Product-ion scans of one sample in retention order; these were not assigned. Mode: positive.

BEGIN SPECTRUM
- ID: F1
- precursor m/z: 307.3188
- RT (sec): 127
136.9733   65.5
163.1560   70.2
176.9682   61.9
223.0980   52.4
226.9904   52.4
230.9577   100.0
235.2331   51.2
261.1968   60.7
261.2257   56.0
266.9881   63.1
267.9774   59.5
281.8761   59.5
285.9598   57.1
287.0375   57.1
305.1586   100.0
305.2034   64.3
305.2472   70.2
305.8072   52.4
END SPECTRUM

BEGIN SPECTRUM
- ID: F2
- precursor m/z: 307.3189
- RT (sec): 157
123.1196   29.4
127.0742   24.1
129.9774   25.1
133.1705   26.2
135.1179   26.2
172.0940   42.8
189.0549   28.4
209.9868   23.5
212.9034   23.0
233.0006   27.3
239.1301   25.7
247.1034   23.5
248.9670   25.7
263.0547   24.6
264.1919   28.9
265.0756   28.9
305.0703   28.9
305.1562   100.0
END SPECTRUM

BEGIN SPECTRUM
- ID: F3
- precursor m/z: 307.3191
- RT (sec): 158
101.0023   51.5
126.9779   55.5
127.0071   53.5
143.0822   52.5
147.1136   51.5
152.9495   54.5
169.0821   49.5
171.0802   56.6
225.9597   62.6
229.0811   69.7
230.0639   60.6
233.1132   76.8
238.8197   51.5
248.1494   62.6
259.0876   51.5
262.0393   54.5
287.0334   50.5
305.1590   100.0
END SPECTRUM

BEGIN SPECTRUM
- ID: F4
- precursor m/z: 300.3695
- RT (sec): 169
99.0424   74.6
122.0299   53.5
138.0649   50.9
150.0465   57.0
162.9724   100.0
179.0737   51.7
186.1153   51.7
198.9942   59.7
207.0951   71.1
221.1156   63.2
223.0940   99.2
240.9893   77.2
253.2163   67.6
257.2466   74.6
276.1002   55.3
283.1746   68.5
285.0792   51.7
298.1364   57.0
END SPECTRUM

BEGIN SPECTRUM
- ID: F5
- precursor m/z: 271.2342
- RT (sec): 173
98.9732   50.0
133.0999   44.3
145.1010   67.2
151.0719   66.4
151.1095   53.3
163.1104   67.2
165.0943   55.8
171.0652   47.6
183.0442   55.8
189.0954   64.8
193.0934   46.7
195.0937   100.0
196.0076   48.4
200.0790   47.6
224.0949   50.8
242.1110   46.7
253.1427   73.8
269.1327   54.1
END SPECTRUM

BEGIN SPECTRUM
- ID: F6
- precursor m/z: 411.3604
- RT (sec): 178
111.1105   55.2
121.0657   53.1
123.0561   53.1
127.0345   53.1
145.0665   55.2
161.0964   53.1
167.1066   55.2
191.0680   53.1
205.1203   54.2
223.1339   100.0
239.1345   87.6
249.1481   57.3
265.1157   64.6
352.2765   68.8
363.1776   56.3
375.2139   63.5
409.1815   66.7
409.2139   78.1
END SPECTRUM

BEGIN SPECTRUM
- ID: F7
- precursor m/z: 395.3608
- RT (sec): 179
109.0291   44.4
149.0633   40.3
159.1023   45.8
165.0679   38.9
178.1031   38.2
179.1162   45.8
181.0548   38.2
204.0701   38.9
207.0255   38.2
215.0290   43.0
230.1010   38.9
231.1313   48.6
254.1130   40.9
315.1109   49.3
359.1437   50.7
377.2169   49.3
393.1821   68.7
393.2268   100.0
END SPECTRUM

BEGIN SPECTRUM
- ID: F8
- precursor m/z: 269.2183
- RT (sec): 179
95.0458   7.4
101.0286   7.9
109.0256   12.0
123.0848   7.8
126.9851   7.1
166.0793   7.2
168.9585   7.4
186.1090   8.7
187.0739   10.8
188.0748   8.3
189.0886   9.3
193.1190   100.0
194.1259   15.5
220.1212   7.4
221.1164   17.6
223.1309   7.4
251.1204   10.1
267.1627   13.1
END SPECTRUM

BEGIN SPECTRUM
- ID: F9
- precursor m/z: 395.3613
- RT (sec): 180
109.0270   14.9
109.0623   17.9
110.0349   15.7
149.0584   22.2
179.0692   26.3
181.0976   21.1
203.0338   25.2
206.1074   15.4
213.0169   16.0
221.0748   18.4
241.0761   27.1
295.1102   20.1
309.1689   16.0
313.1702   16.5
337.1240   22.2
379.1491   20.3
393.1425   15.7
393.2227   100.0
END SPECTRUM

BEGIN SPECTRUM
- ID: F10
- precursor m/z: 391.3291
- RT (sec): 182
149.0270   14.9
159.0797   9.0
233.1614   10.0
267.0867   9.3
285.1461   16.8
291.1436   10.7
291.1870   9.3
311.1663   10.6
320.2345   10.4
321.1636   9.9
327.0825   10.4
327.1544   11.7
337.2347   21.1
345.1609   12.8
374.2043   11.5
375.2125   17.8
389.1923   100.0
389.2448   11.1
END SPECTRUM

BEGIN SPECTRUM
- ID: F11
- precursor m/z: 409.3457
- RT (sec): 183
121.0665   10.7
139.1086   10.2
161.1005   10.3
189.0917   8.8
223.0941   16.3
223.1283   13.2
249.1493   9.3
265.1347   11.2
299.1675   10.0
336.1906   12.9
349.2036   10.9
365.1884   8.9
373.2013   13.5
389.2003   16.1
390.1913   13.1
391.2083   43.1
393.2252   32.5
407.2022   100.0
END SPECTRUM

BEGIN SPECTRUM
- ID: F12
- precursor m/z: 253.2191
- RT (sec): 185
121.1000   62.9
123.0404   49.1
138.0565   56.9
149.0363   49.1
150.1143   46.6
157.1004   46.6
165.0475   51.8
178.0469   46.6
191.0798   51.8
209.1167   44.0
213.0926   100.0
219.1323   45.7
222.0966   58.6
223.0502   46.6
223.1482   48.3
235.1382   65.5
251.1598   69.0
251.2090   45.7
END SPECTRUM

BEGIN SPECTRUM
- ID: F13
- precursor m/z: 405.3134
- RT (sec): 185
107.0990   31.5
109.0664   37.5
123.0845   29.9
137.0611   34.2
181.0866   28.8
182.0867   30.4
185.1037   30.4
242.1866   28.8
259.1328   28.8
269.1542   30.4
277.1353   29.3
287.1640   32.6
297.1024   30.4
304.1403   30.4
305.1748   29.3
391.2063   60.3
399.2278   29.9
403.1721   100.0
END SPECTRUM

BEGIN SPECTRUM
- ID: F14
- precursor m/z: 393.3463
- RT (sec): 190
131.0918   13.5
149.0340   13.3
149.0558   19.9
219.1301   12.9
223.1276   13.3
237.1258   15.8
247.1373   19.2
248.1374   13.1
253.0606   12.9
277.1587   12.9
294.1604   15.1
317.2253   12.9
327.1626   17.4
331.1757   13.3
345.1653   14.5
375.2118   15.1
376.2242   14.5
391.2111   100.0
END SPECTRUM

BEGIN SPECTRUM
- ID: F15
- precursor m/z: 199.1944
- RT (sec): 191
91.0560   8.3
97.1151   10.6
107.0469   8.7
107.0830   8.0
121.0686   8.0
124.0800   8.3
127.1127   8.7
134.0679   7.7
135.0761   7.8
135.1169   20.5
137.0984   10.4
146.1092   7.8
163.1090   24.4
175.0542   9.4
180.1107   8.0
181.1218   100.0
181.2099   9.1
182.1263   21.4
END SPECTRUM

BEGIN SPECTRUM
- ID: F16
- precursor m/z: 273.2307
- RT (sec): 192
135.1158   39.4
161.0954   100.0
163.1127   50.7
179.1112   37.3
189.0897   49.3
207.1006   55.6
210.1191   35.9
214.1191   38.0
225.1118   47.9
227.1254   67.6
227.1519   35.9
231.0666   36.6
236.1155   37.3
241.1255   39.4
245.1373   69.7
258.0895   46.5
271.1512   54.2
271.1852   38.0
END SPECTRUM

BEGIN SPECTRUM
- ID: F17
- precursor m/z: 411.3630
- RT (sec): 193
203.1021   2.3
223.0944   8.4
223.1286   4.0
224.0960   3.8
233.1130   8.8
239.1211   3.4
307.1860   2.4
331.1190   2.8
333.1108   2.7
335.1853   3.8
347.1808   2.5
349.2003   3.3
365.1944   21.6
366.1971   7.4
391.2061   7.9
392.2113   2.4
393.2229   10.0
409.2195   100.0
END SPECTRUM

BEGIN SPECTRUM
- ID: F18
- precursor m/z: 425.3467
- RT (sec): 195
194.1255   15.2
203.1006   15.8
223.1291   38.5
235.1294   16.0
237.0723   89.4
243.1017   15.4
245.1112   19.3
247.1320   95.5
248.1313   15.8
253.1359   20.6
265.1406   24.5
277.1486   21.9
295.1467   15.4
333.1621   16.2
379.1742   100.0
380.1751   35.1
407.2083   15.6
423.1968   46.3
END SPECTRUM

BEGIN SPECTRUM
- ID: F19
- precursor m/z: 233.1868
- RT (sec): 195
107.0845   56.3
135.0787   60.9
137.0643   73.6
137.0935   64.4
144.9567   58.6
147.0774   58.6
155.0841   65.5
163.1073   58.6
173.1343   67.8
174.0759   62.1
183.0705   60.9
185.1153   60.9
187.1456   87.4
191.1511   57.5
197.0502   58.6
201.0872   100.0
209.0798   63.2
231.1458   58.6
END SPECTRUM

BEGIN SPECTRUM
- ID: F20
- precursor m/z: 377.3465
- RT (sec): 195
97.0600   25.0
109.1036   26.0
176.0293   31.1
177.1124   23.6
181.1218   36.8
182.1482   27.4
193.0872   24.5
199.1192   26.4
222.0525   26.0
225.0663   23.6
231.0973   40.1
251.0604   24.5
263.1259   24.5
264.1145   24.5
269.2152   25.0
299.0568   24.1
375.1450   46.7
375.2111   100.0
END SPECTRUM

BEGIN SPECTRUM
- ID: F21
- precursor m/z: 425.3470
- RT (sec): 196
181.0829   18.6
207.1007   16.1
223.1302   16.7
237.0735   70.3
249.1082   13.0
266.1401   15.0
267.1544   20.5
279.1161   12.8
279.1550   13.2
307.1571   18.3
309.1677   14.7
345.1662   15.3
351.1749   16.2
377.1527   13.3
379.1713   100.0
380.1770   18.8
407.2058   13.9
423.1955   36.7
END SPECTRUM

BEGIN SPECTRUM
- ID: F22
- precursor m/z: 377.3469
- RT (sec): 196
93.0349   21.5
121.0990   19.0
133.0558   19.4
143.0721   23.1
147.0412   40.9
151.0787   20.7
166.0838   19.0
205.0850   19.0
218.1558   19.0
221.0958   24.7
223.1153   20.2
227.0378   24.3
285.1084   20.7
293.1812   19.4
323.1172   19.0
327.1283   20.2
329.1719   21.1
375.2122   100.0
END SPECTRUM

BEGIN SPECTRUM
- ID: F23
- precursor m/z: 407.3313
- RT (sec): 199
139.1113   27.3
163.0741   25.2
223.1303   44.9
237.1043   26.5
247.1293   33.6
249.1425   25.5
277.1435   30.7
305.1345   27.6
307.1497   29.9
321.1625   32.3
337.2372   29.9
363.1800   26.2
363.2042   45.1
365.1879   66.1
389.1931   48.3
391.2093   36.5
393.2194   43.0
405.1887   100.0
END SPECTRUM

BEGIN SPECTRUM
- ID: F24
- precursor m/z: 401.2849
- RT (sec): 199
123.0798   59.8
127.1191   57.6
129.0671   65.2
157.1001   58.7
158.0717   68.5
163.0699   66.3
165.1081   58.7
191.1139   73.9
233.1149   100.0
247.1597   59.8
299.0943   59.8
303.1592   77.2
332.1713   64.1
351.2132   100.0
369.2465   58.7
383.1785   69.6
399.1420   87.0
399.2188   89.1
END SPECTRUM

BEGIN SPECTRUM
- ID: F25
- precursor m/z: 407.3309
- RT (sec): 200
149.0942   41.5
187.0738   36.2
221.0777   33.8
221.1148   37.7
223.0919   41.9
223.1289   42.3
249.1457   40.4
277.1396   40.0
307.1488   47.7
321.1676   40.4
331.1521   60.0
363.1750   84.2
365.1915   61.9
373.2003   36.9
389.1923   100.0
391.2036   76.5
393.2202   66.5
405.1900   90.0
END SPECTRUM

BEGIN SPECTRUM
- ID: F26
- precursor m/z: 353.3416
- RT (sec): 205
121.1010   19.7
133.0981   22.6
199.1326   20.5
231.1382   18.2
233.1489   29.8
247.1673   19.7
249.1475   51.7
261.1865   20.5
287.1627   22.5
289.1774   100.0
290.1794   38.7
295.1905   38.8
305.1756   33.9
307.1886   54.0
335.2192   36.8
337.2248   19.6
351.1779   34.3
351.2172   29.1
END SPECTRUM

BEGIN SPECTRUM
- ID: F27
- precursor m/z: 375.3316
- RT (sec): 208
121.0667   14.7
125.0969   13.0
131.0824   14.9
156.0345   13.7
184.0733   12.4
193.0800   18.4
201.1517   13.9
219.1502   14.7
230.1091   14.5
241.1932   13.9
275.2011   18.4
288.9242   12.6
289.1407   12.4
293.2061   17.7
331.1474   14.3
331.1913   13.7
373.1450   12.8
373.1991   100.0
END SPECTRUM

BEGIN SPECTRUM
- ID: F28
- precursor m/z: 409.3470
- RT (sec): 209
133.0694   8.6
155.1062   7.9
221.0823   11.9
223.1307   9.1
237.1127   8.7
263.1061   8.3
311.0947   8.7
345.1771   11.9
346.1813   14.7
359.2173   10.0
363.1769   14.6
364.1793   8.6
389.1913   17.5
390.1951   14.3
391.2085   9.8
393.2255   8.1
393.2330   8.4
407.2032   100.0
END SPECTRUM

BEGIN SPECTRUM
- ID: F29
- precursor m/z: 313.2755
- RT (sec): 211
109.0284   72.3
121.0254   67.5
125.1032   62.7
143.0867   56.6
145.0647   66.3
147.0807   56.6
153.0854   61.5
160.0841   55.4
171.1369   60.2
187.0870   63.9
204.0914   69.9
231.1086   60.2
233.1127   59.0
241.1337   67.5
245.0831   55.4
247.1340   88.0
254.1619   61.5
265.1363   100.0
END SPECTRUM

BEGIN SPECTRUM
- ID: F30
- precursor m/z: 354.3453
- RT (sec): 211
135.0795   20.2
153.0900   25.6
155.1034   15.5
159.0795   12.0
163.0762   11.8
233.1489   12.8
235.1682   13.5
247.1280   11.8
247.1649   13.0
249.1482   19.3
261.1836   23.5
263.1675   23.5
272.1749   12.2
289.1786   100.0
290.1802   16.5
307.1917   33.9
308.1918   16.1
335.2180   19.3
END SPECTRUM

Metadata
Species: Cyanobacteria
Acquired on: maXis
Preparation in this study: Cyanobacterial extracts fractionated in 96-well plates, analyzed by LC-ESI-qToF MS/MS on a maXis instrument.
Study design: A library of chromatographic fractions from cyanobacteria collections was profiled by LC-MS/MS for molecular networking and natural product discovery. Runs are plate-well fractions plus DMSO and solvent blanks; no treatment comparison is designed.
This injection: method: LC-ESI-qToF MS/MS, maXis
Data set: Cyanobacteria
